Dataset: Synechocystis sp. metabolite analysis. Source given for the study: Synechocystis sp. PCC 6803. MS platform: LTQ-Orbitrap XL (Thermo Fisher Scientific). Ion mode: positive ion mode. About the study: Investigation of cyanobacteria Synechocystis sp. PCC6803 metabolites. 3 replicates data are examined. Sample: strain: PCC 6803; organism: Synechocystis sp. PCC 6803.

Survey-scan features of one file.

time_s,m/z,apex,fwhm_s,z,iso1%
2279,312.0037,6.2e4,20,-,-
2279,548.6122,5.1e4,25,-,-
2279,610.3011,4.3e4,30,-,-
2279,860.8878,4.2e4,20,-,-
2279,889.3634,3.9e4,23,2,65
2279,758.0596,3.3e4,20,-,-
2281,309.9903,7.5e4,41,-,-
2284,810.9835,4.1e4,20,2,57
2286,562.3438,9.1e4,35,-,-
2293,1123.7398,4.6e4,95,1,60
2293,235.1862,4.4e4,70,-,-
2295,810.3797,1.1e5,75,2,97
2295,609.2582,8.9e4,72,1,39
2295,307.9916,7.1e4,72,-,-
2295,595.2654,3.1e4,49,-,-
2297,810.4409,1.4e5,30,-,-
2297,583.2994,7.2e4,20,3,106
2297,608.2729,5.1e4,68,-,-
2297,1911.6053,4.7e4,39,2,139
2297,1121.6697,3.6e4,23,-,-
2297,1419.6930,3.3e4,12,-,-
2297,1331.5479,3.3e4,95,-,-
2297,572.9128,3.2e4,25,-,-
2302,874.9461,2.1e5,16,-,-
2302,816.4081,1.1e5,28,-,-
2302,1113.5431,8.1e4,12,-,-
2302,546.2781,7.1e4,16,-,-
2302,995.9557,7.0e4,16,-,-
2302,1196.5869,6.4e4,9,-,-
2302,1447.1136,5.7e4,12,-,-
2302,352.1240,5.7e4,9,-,-
2302,519.7867,5.4e4,12,2,60
2302,1449.1195,5.2e4,34,-,-
2302,491.5908,5.0e4,27,-,-
2302,664.6390,4.7e4,14,-,-
2302,932.3841,4.6e4,61,2,95
2302,529.2611,4.4e4,48,-,-
2302,540.5918,4.2e4,41,-,-
2302,810.5464,4.0e4,7,-,-
2302,840.8879,3.9e4,25,-,-
2302,1161.5308,3.8e4,14,-,-
2302,1204.5805,3.7e4,35,-,-
2302,1175.0282,3.7e4,123,-,-
2302,616.4073,3.7e4,20,-,-
2302,613.3203,3.6e4,56,-,-
2302,492.3389,3.6e4,16,-,-
2302,867.4359,3.5e4,53,-,-
2302,811.4891,3.5e4,59,-,-
2302,310.0127,3.5e4,25,-,-
2302,642.2743,3.4e4,28,-,-
2302,811.9433,3.4e4,32,-,-
2302,1100.2027,3.3e4,27,-,-
2302,810.5218,3.3e4,104,3,184
2302,802.4021,3.3e4,70,-,-
2302,555.6009,3.2e4,34,-,-
2311,548.6113,6.5e4,28,-,-
2311,810.4892,5.4e4,92,2,112
2311,609.3253,4.4e4,23,-,-
2311,307.9881,4.1e4,14,-,-
2311,235.1747,3.4e4,52,-,-
2313,563.3393,9.1e4,113,-,-
2313,310.0065,8.3e4,39,-,-
2313,1123.7194,5.5e4,66,-,-
2313,312.0034,4.9e4,56,-,-
2313,810.3410,4.6e4,18,1,58
2313,939.3730,3.5e4,70,-,-
2313,831.9036,3.5e4,25,-,-
2313,940.8735,3.5e4,44,-,-
2313,609.2318,3.5e4,23,-,-
2313,308.9979,3.4e4,50,-,-
2320,1290.9704,4.4e4,20,-,-
2323,850.3850,9.6e4,18,-,-
2323,308.0104,5.7e4,14,-,-
2323,810.3626,5.5e4,38,-,-
2323,424.9350,3.9e4,25,-,-
2323,788.4053,3.9e4,22,-,-
2323,939.8744,3.3e4,130,-,-
2323,758.3942,3.3e4,16,-,-
2323,1215.6199,3.2e4,18,2,110
2325,810.8890,9.9e4,22,-,-
2325,609.3055,8.1e4,62,1,35
2325,809.4091,4.9e4,33,-,-
2325,810.4720,3.8e4,54,-,-
2325,742.6984,3.5e4,22,-,-
2334,1641.8013,3.3e4,9,-,-
2336,460.8847,3.9e4,13,-,-
2336,1120.2004,3.5e4,69,-,-
2345,548.6114,7.4e4,11,-,-
2345,307.9935,7.2e4,49,-,-
2345,309.9892,6.6e4,45,-,-
2345,415.9501,6.5e4,14,-,-
2345,810.8649,5.0e4,22,2,60
2345,1123.6255,4.4e4,118,1,62
2345,880.4518,4.4e4,45,-,-
2345,1124.7228,4.2e4,70,-,-
2345,308.9980,3.9e4,36,-,-
2345,235.1745,3.2e4,52,-,-
2349,1363.7672,4.0e4,45,-,-
2349,503.9054,3.8e4,25,-,-
2356,308.0089,7.2e4,137,-,-
